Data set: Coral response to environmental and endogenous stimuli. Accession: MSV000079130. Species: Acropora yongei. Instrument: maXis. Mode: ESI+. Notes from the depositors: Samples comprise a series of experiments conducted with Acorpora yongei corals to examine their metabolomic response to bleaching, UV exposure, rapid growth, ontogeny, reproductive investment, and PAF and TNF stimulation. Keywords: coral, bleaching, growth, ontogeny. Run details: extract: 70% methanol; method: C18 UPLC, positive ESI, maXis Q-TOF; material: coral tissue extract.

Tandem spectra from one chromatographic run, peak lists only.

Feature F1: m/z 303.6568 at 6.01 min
**Very strong (above 60% of base peak)** 184.0743
**Strong (25-60%)** 104.1045 162.9442 181.0246 240.0994
**Medium (5-25%)** 105.1075 106.0771 112.9902 125.0005 149.1337 151.1528 153.0600 158.0390 166.0631 177.9891 179.0367 182.0289 191.0856 192.0442 196.0724 197.0322 204.9803 224.1040 226.0119 239.1280 241.1083 244.0277 256.9566 260.9212 261.1141 265.1107 275.0860 286.7972 296.0755 299.1208

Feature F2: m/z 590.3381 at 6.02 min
**Very strong (above 60% of base peak)** 146.9813 531.2481
**Strong (25-60%)** 385.2697 405.3025 407.2563
**Medium (5-25%)** 121.0965 121.1250 145.1032 147.0773 149.1360 164.9915 175.1040 184.0782 212.0437 231.1267 249.1779 277.1296 287.2017 313.2654 347.0473 350.2793 355.1842 375.2717 383.1739 386.2794 388.3139 406.2967 407.2934 408.2559 416.8158 455.0812 504.1770 531.3271 532.2542 533.2504 533.7567

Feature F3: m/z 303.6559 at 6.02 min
**Very strong (above 60% of base peak)** 125.0008 184.0724 240.0971
**Strong (25-60%)** 95.0832 105.1095 112.9906 129.0752 153.1239 159.0563 159.1241 161.0959 175.0408 181.0224 185.0811 191.0360 196.0696 201.0726 202.9650 204.9346 208.0059 210.9612 211.2070 220.9925 229.2154 233.0945 234.0495 237.0336 237.0888 238.9433 259.1432 263.8903 272.1068 275.0100 296.1165
**Medium (5-25%)** 165.0964 187.9404

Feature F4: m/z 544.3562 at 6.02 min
**Very strong (above 60% of base peak)** 184.0738
**Medium (5-25%)** 105.1075 107.0445 123.1153 124.0822 125.0007 137.0543 149.0923 151.1357 153.0919 185.0756 186.0272 186.0679 187.0166 199.0917 258.1062 267.1559 276.1663 293.1343 307.9063 312.1885 337.0544 337.1604 343.2207 348.2589 359.7560 367.1811 373.1159 377.2058 400.1244 406.3828 433.2225 483.2513 487.2819 493.8188 498.4822

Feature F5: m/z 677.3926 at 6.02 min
**Very strong (above 60% of base peak)** 109.0989 211.1347 240.1045 265.0684 270.9721 293.0628 293.1071 319.1506 323.1057 336.9376 377.2212 378.2578 379.3812 395.1914 399.2054 408.2063 422.4008 432.8622 477.0083 487.2819 488.8120 492.2942 511.2037 515.3303 519.2673 536.2332 545.2808 549.3734 590.3295 609.3664 610.8313 666.7102 675.3350 675.3712
**Strong (25-60%)** 389.8763 503.2614

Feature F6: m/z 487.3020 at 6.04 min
**Very strong (above 60% of base peak)** 104.1058 133.9820 151.1128 175.0431 220.9240 224.0290 237.1864 246.0083 248.2076 250.9303 288.9847 290.0615 294.2148 301.0092 312.8739 313.0851 336.8565 369.9044 377.2281 379.1866 381.8380 424.2959 429.2212 451.2673 451.3138 484.2105 485.2358
**Strong (25-60%)** 127.1086 217.1128 315.0991 317.8323 407.2530 415.1629 420.2757 456.2443 484.2412

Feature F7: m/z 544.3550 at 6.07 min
**Very strong (above 60% of base peak)** 184.0728
**Strong (25-60%)** 104.1053
**Medium (5-25%)** 124.9991 185.0769 186.0809 258.1052 361.2739 362.1785 483.2498 526.3315
**Weak (below 5%)** 105.0724 105.1235 121.1005 123.0791 129.0612 167.0707 218.1637 261.1508 276.1125 309.1848 341.2425 379.0931 389.1484 407.1924 433.1383 442.4843 446.4265 451.4825 481.2018 489.6688 527.3321 528.3231 531.2612 535.0938 541.3082 541.3915

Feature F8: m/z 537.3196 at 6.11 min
**Very strong (above 60% of base peak)** 104.1050 107.0873 131.0812 132.1017 180.1000 235.0941 246.0453 248.9445 285.0192 293.1740 347.9252 380.1165 380.8735 535.3052 535.3558
**Strong (25-60%)** 193.1205 250.9646 253.1004 259.0653 266.9662 289.0078 293.0786 294.1392 335.1486 353.2314 356.8426 369.2151 375.2202 377.1231 394.8695 399.9079 407.2041 452.3114 467.0187 471.1782 502.2866

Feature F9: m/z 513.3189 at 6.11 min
**Very strong (above 60% of base peak)** 117.0718 163.1071 173.1311 177.1609 203.0209 203.0493 243.0204 251.1569 255.1149 256.0662 259.0859 261.1420 265.1451 295.1093 297.2191 321.9714 340.1696 347.6691 349.2294 351.2612 355.1678 372.1770 375.7987 397.8887 418.9134 511.3007
**Strong (25-60%)** 109.0652 123.0817 181.0816 263.1301 294.1768 297.1333 310.1651 338.6517 409.2548 416.1278

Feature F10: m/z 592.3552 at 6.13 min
**Very strong (above 60% of base peak)** 146.9818 533.2603
**Strong (25-60%)** 387.2895 409.2657
**Medium (5-25%)** 104.1076 133.0986 145.1018 148.9872 151.1057 167.0628 171.1212 205.1532 231.1136 235.1642 240.0942 245.1564 282.0300 304.9612 314.2723 323.1437 331.2868 353.2238 381.9695 389.2854 393.2220 418.2903 423.3199 486.2612 489.2632 492.8177 532.2427 533.3193 534.2623 535.2636 548.2894 576.4102

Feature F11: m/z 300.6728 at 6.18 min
**Very strong (above 60% of base peak)** 104.1041 112.9909 116.9901 132.1028 218.1196 234.1386
**Strong (25-60%)** 103.0423 119.0809 124.9902 135.1127 138.9992 148.0076 156.9819 170.0992 175.0935 178.0734 179.1452 182.9854 184.1044 189.0846 191.0381 200.9252 212.9118 216.1255 233.1332 235.0943 240.1130 247.2269 254.1369 256.0759 257.1567 258.1118 276.1291 280.8984 288.1527 294.9626

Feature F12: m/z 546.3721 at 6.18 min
**Very strong (above 60% of base peak)** 184.0747
**Medium (5-25%)** 104.1016 123.0840 124.9981 125.0214 135.0020 161.0928 179.1391 185.0759 186.1895 187.0214 197.1181 233.0937 271.2536 289.2178 291.1944 321.1901 324.9173 325.1721 337.2324 343.1569 346.2125 347.0907 350.1302 361.1869 362.8454 363.2946 364.2874 389.2191 390.8817 415.2192 433.8634 441.3195 447.3184 455.2368 458.3376

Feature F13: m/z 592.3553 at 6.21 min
**Very strong (above 60% of base peak)** 533.2642
**Strong (25-60%)** 104.1038
**Medium (5-25%)** 120.0907 120.9625 122.0330 123.0442 135.0112 137.0585 146.9836 169.1038 176.1214 179.0653 189.9902 226.9514 227.9599 272.0302 289.1060 289.1297 297.0922 308.2370 318.8544 322.1894 361.1905 404.3218 419.1864 421.2507 465.2872 489.2351 503.2684 507.2452 508.2481 534.2727 535.2676 535.3074 536.2801 590.3550

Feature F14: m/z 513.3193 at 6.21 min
**Very strong (above 60% of base peak)** 104.1079 158.9629 187.0894 205.0478 261.2224 478.3241
**Strong (25-60%)** 157.1040 169.0469 177.1635 181.0280 184.0746 185.0344 185.0777 204.0431 219.0640 219.9191 250.0858 268.0861 276.8967 277.1484 278.1400 296.1599 313.2689 316.9383 337.1609 346.1050 365.1880 367.1950 419.1416 427.2456 459.2241 476.2115 495.4192 497.2769 510.5991 511.2603

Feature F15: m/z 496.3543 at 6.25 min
**Very strong (above 60% of base peak)** 184.0727
**Strong (25-60%)** 104.1060
**Medium (5-25%)** 105.1104 166.0618 185.0752 236.1486 478.3306
**Weak (below 5%)** 124.0507 124.9994 258.1123 313.2741

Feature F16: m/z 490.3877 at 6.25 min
**Very strong (above 60% of base peak)** 104.1067
**Strong (25-60%)** 132.1022
**Medium (5-25%)** 101.0218 105.1093 135.1198 151.1105 155.1047 178.1084 179.1237 195.0001 219.2141 220.2171 237.0969 242.2855 247.0796 252.1418 253.0717 273.1801 284.9149 286.8970 289.1261 301.1432 317.1838 320.8402 326.1701 335.1047 339.2011 341.2678 364.4085 391.2197 413.2704 417.2448 443.2862 443.3323 472.3062 485.4759

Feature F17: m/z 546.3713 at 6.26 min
**Very strong (above 60% of base peak)** 184.0732
**Medium (5-25%)** 97.1020 104.1053 105.0682 107.9643 123.1170 124.9986 185.0662 187.0185 201.1648 205.1588 205.9121 255.0575 258.1189 289.1802 290.1456 305.2036 306.2031 307.1511 331.0947 339.2854 354.1520 363.2913 383.0982 406.8506 407.2360 420.2339 457.2907 458.3013 459.2451 470.3187 487.2973 488.2995 495.8131 514.3110 543.3468

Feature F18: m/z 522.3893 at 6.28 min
**Very strong (above 60% of base peak)** 236.1488
**Strong (25-60%)** 184.0721 433.2862 504.3667
**Medium (5-25%)** 125.0012 139.0836 144.1008 145.1019 162.1126 185.0769 193.0817 237.1516 277.1483 344.1970 369.1386 391.1804 411.8234 434.2956 461.2912 462.3382 505.3864 507.3258
**Weak (below 5%)** 155.0676 167.1066 191.0683 200.1303 338.9044 340.2760 363.1750 364.2377 377.9274 381.2192 417.2893 475.3344 479.0384 519.3105

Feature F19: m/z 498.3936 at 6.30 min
**Very strong (above 60% of base peak)** 104.1052 184.0737 236.1482
**Strong (25-60%)** 237.1482 238.1456
**Medium (5-25%)** 125.0547 137.0562 144.1016 162.1124 163.1479 185.0766 186.0782 199.1154 204.0346 233.1089 251.0940 294.9523 305.1769 313.2687 334.1367 335.8560 362.8492 363.1712 389.1758 393.3031 404.1859 411.2504 415.2759 433.2335 445.2584 454.3879 454.8377 459.2480 478.3290 480.3626 496.3161

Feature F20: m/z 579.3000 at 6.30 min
**Very strong (above 60% of base peak)** 353.2659
**Strong (25-60%)** 341.0475
**Medium (5-25%)** 149.0222 163.0793 181.0870 194.9975 212.9787 213.9820 219.1083 219.1407 230.9904 232.9934 239.0933 249.0009 255.2040 305.2221 307.0154 313.2664 333.2569 339.1648 340.1661 354.2658 371.1605 373.2605 381.1845 382.7286 391.1413 392.0432 395.2835 413.2829 417.1842 429.7197 445.3003 446.0481 461.0941 463.3104

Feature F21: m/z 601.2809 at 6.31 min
**Very strong (above 60% of base peak)** 178.0388 182.0309 191.0491 207.1278 219.0081 239.2318 247.9785 262.9204 292.0882 309.1707 315.0033 328.1539 343.0204 349.2779 351.2893 355.1718 364.2607 393.2263 444.2341 444.2677 451.1780 518.3045 543.2963
**Strong (25-60%)** 203.1004 253.9656 270.9845 321.0295 345.0877 365.1919 373.2223 375.2397 390.9367 411.2383 434.3153 512.8051 559.7852

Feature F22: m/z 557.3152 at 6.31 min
**Very strong (above 60% of base peak)** 239.2378 313.2726
**Strong (25-60%)** 314.2755
**Medium (5-25%)** 109.1005 110.0339 123.1149 125.1349 127.1510 132.9977 137.1295 165.1623 177.0921 179.1834 202.1655 207.1393 220.9356 221.0362 221.2255 233.1605 240.2404 244.9946 246.9203 253.1037 255.1277 257.2440 258.2493 263.1205 288.0344 317.0766 324.1841 331.2617 331.3378 414.1816 451.2287 471.3297 491.2995

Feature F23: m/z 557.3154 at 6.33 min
**Very strong (above 60% of base peak)** 239.2365 313.2741
**Strong (25-60%)** 257.2469
**Medium (5-25%)** 95.0837 97.0688 98.1029 109.0964 123.0422 123.1164 124.1285 127.1063 136.9934 137.0610 137.1331 139.1505 147.0118 151.0081 151.1426 152.1507 199.9730 221.2216 238.0361 240.2399 241.2432 261.9244 282.9336 314.2744 331.2862 350.1454 359.1363 423.2305 438.3190 445.2745 476.2468 484.6922 495.1541

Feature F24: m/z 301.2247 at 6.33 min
**Very strong (above 60% of base peak)** 112.9911 131.0882 136.9290 145.1026 162.9471 180.9559 184.0734
**Strong (25-60%)** 93.0715 95.0888 101.0598 104.1069 105.0672 108.0845 118.0711 120.9123 121.1056 124.9986 129.0591 131.0025 133.1000 135.0830 135.9202 149.0944 154.9415 156.0334 181.9677 192.9619 194.9615 197.1267 198.1171 208.0036 210.1290 210.9706 216.9750 223.9991 243.0766

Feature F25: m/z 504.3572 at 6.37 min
**Very strong (above 60% of base peak)** 445.2671
**Strong (25-60%)** 104.1071
**Medium (5-25%)** 105.1042 124.0745 146.9852 161.1282 163.1505 176.9762 176.9932 187.0023 195.0003 200.1530 204.0375 205.0422 206.1208 221.1901 247.1080 261.1454 281.0518 284.2874 317.9171 326.1130 348.1853 359.2491 365.0171 389.2269 391.0981 411.1536 417.2412 435.2491 446.2677 458.2524 472.3543 473.3701 480.2374 491.8643

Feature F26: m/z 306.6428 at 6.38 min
**Very strong (above 60% of base peak)** 136.9297 192.9604
**Strong (25-60%)** 154.9399 172.9533 210.9649 228.9806 267.9877
**Medium (5-25%)** 90.9657 91.0550 95.0829 104.1036 112.9866 118.9225 120.0886 121.0983 124.1084 124.9991 132.0858 133.0968 147.1145 183.0797 190.0366 213.9833 215.1173 221.0746 234.0670 237.0850 240.0883 245.1940 252.9612 261.1164 263.1270 266.0048 266.9111 299.0268

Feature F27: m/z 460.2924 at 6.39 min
**Very strong (above 60% of base peak)** 417.2356
**Strong (25-60%)** 176.9910 418.2361
**Medium (5-25%)** 99.1085 100.0737 120.9684 124.0150 145.9971 151.1445 164.0001 177.9879 195.0013 195.0970 239.1172 241.0936 248.1690 266.2765 270.9278 278.8998 280.9476 291.1206 329.1234 335.0749 337.2693 338.2811 347.2083 349.0984 351.0682 367.1941 399.2216 403.2552 404.0727 419.2411 438.3090 446.1939 450.0065

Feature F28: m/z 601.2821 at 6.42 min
**Very strong (above 60% of base peak)** 171.1233 207.9993 483.9557
**Strong (25-60%)** 124.0830 139.0766 165.1264 167.1015 184.0692 185.0804 222.9041 229.9654 250.1392 270.9874 295.1470 301.9694 335.1851 353.1978 365.1804 387.2386 401.2144 408.1605 420.8586 427.2806 433.2167 436.2542 436.6866 454.2690 470.8457 475.7078 498.9025 535.0888 540.3776 541.2106 576.3483 599.2872 599.3531

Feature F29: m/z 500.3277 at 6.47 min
**Very strong (above 60% of base peak)** 124.0745
**Strong (25-60%)** 106.0625 204.0410 260.0681 500.3213
**Medium (5-25%)** 95.0839 106.0374 107.0675 113.0626 123.0397 124.9977 125.0838 126.0782 135.1267 136.0862 139.1398 142.9355 152.0686 153.0888 181.0285 205.0452 256.2348 285.0963 299.1193 321.2181 323.8666 331.1091 332.0695 335.3670 357.1281 369.8461 378.8563 381.3123 404.8418 445.2786 498.3779

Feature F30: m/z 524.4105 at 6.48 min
**Very strong (above 60% of base peak)** 236.1490
**Medium (5-25%)** 144.1013 237.1523 506.3808
**Weak (below 5%)** 106.0620 202.0606 394.2485 477.2886 507.3803

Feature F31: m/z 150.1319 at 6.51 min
**Very strong (above 60% of base peak)** 135.1032
**Strong (25-60%)** 134.0954
**Medium (5-25%)** 120.0789 121.0852 136.1065

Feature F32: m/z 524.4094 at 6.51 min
**Very strong (above 60% of base peak)** 236.1478
**Medium (5-25%)** 100.1156 104.1075 106.0662 107.9663 123.0418 144.0973 155.0674 197.0730 208.8897 236.8271 237.1501 245.1561 275.1636 277.1347 279.1527 293.1293 305.8964 309.9124 332.2216 338.2045 364.3000 377.2656 405.2861 415.0399 419.3139 422.7995 451.2236 459.3427 460.3371 467.7236 476.2454 489.3242 505.3323 506.3827 507.3808

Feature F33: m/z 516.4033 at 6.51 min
**Very strong (above 60% of base peak)** 104.1058
**Strong (25-60%)** 95.0866 122.0570 132.0983 158.9551 194.1005 197.1345 203.0519 203.1766 220.0309 223.0850 235.2097 243.8615 245.1125 245.2309 253.0746 259.0751 289.2138 293.1838 313.3060 329.0985 329.1599 338.8669 339.2374 344.1486 356.1394 359.3729 362.3217 362.8749 375.2081 397.2532 399.3463 413.1162 454.1113 457.2125 462.3333

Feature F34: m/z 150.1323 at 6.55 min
**Very strong (above 60% of base peak)** 134.0952 135.1035
**Medium (5-25%)** 117.0719 120.0809 121.0828 136.1062
**Weak (below 5%)** 94.0663 103.0524 107.0713 118.0631 122.0972 132.0760 148.1080

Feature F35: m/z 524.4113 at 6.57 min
**Very strong (above 60% of base peak)** 236.1500
**Strong (25-60%)** 506.3889
**Medium (5-25%)** 106.0663 137.0935 144.0969 160.9994 163.0742 179.0654 179.1107 181.0201 197.0818 200.1249 200.9506 203.1430 236.8123 237.1482 293.1402 310.8422 317.1866 321.1651 353.1831 363.1801 376.2543 381.1885 387.1292 440.8682 443.3245 450.3161 460.9147 462.3878 505.3514 507.2590 507.3892 509.9385 521.1948 521.2755

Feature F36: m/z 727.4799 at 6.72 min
**Very strong (above 60% of base peak)** 106.9517 135.0022 267.0775 270.2645 278.1406 305.1532 364.1628 438.8863 454.2574 526.2831 555.2798 568.7258 568.7591 577.2818 665.4561
**Strong (25-60%)** 245.1072 291.2187 311.2183 371.1843 407.8319 409.2277 409.8520 429.1432 444.9946 458.8329 465.2238 497.3314 499.2594 519.2348 554.8297 610.8452 629.0952 672.3223 706.4678 723.9675 725.4730

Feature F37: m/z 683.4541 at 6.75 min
**Very strong (above 60% of base peak)** 297.1202 332.1430 332.9559 341.2136 356.2008 377.0350 399.1092 416.8313 550.8287 657.8741
**Strong (25-60%)** 220.1793 277.1059 363.1796 363.8664 373.2382 385.2563 425.8511 441.2117 452.8585 469.2545 478.2296 484.8546 492.8321 503.8186 519.1076 529.3691 557.4765 575.8479 601.1447 602.3652 620.4146 621.3766 623.4371 647.2286 654.2600 681.4815

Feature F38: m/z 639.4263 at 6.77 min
**Very strong (above 60% of base peak)** 123.0420 134.9973 158.9679 247.2080 319.1707 367.2102 417.2287 465.4974 527.1724 617.2943
**Strong (25-60%)** 141.0905 184.0712 245.1190 252.0439 255.0831 263.1300 290.1050 325.1539 329.2073 336.1257 341.2055 374.2108 391.2198 428.8947 441.0851 458.8700 471.2776 481.2800 492.8797 520.8128 523.0042 551.2106 556.8318 564.2576 575.3692 595.8317

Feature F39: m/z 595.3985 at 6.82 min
**Very strong (above 60% of base peak)** 111.0446 121.1027 158.9655 198.0833 257.0003 279.1101 291.2284 301.1420 314.2268 379.2055 406.3414 426.7997 479.3525 505.2261 533.1988 593.2941
**Strong (25-60%)** 229.0822 289.1806 293.0857 305.2604 322.1574 325.8831 353.8529 358.1599 363.1753 369.2230 389.0503 419.1703 421.1529 466.2409 478.1724 509.2511 521.2266 535.3839 535.4161 569.2708

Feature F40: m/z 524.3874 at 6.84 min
**Very strong (above 60% of base peak)** 184.0738
**Strong (25-60%)** 104.1055 341.3032
**Medium (5-25%)** 105.1113 106.0499 123.1128 125.0003 126.0047 155.0107 173.0162 173.1549 185.0777 186.0132 211.9881 217.1245 217.9375 221.1488 227.0476 240.1069 242.0506 258.1092 271.1090 277.1355 279.1568 307.2632 308.8875 323.1550 333.1917 342.3171 349.1703 376.2507 379.8493 390.2880 394.8502 405.3153 429.2993
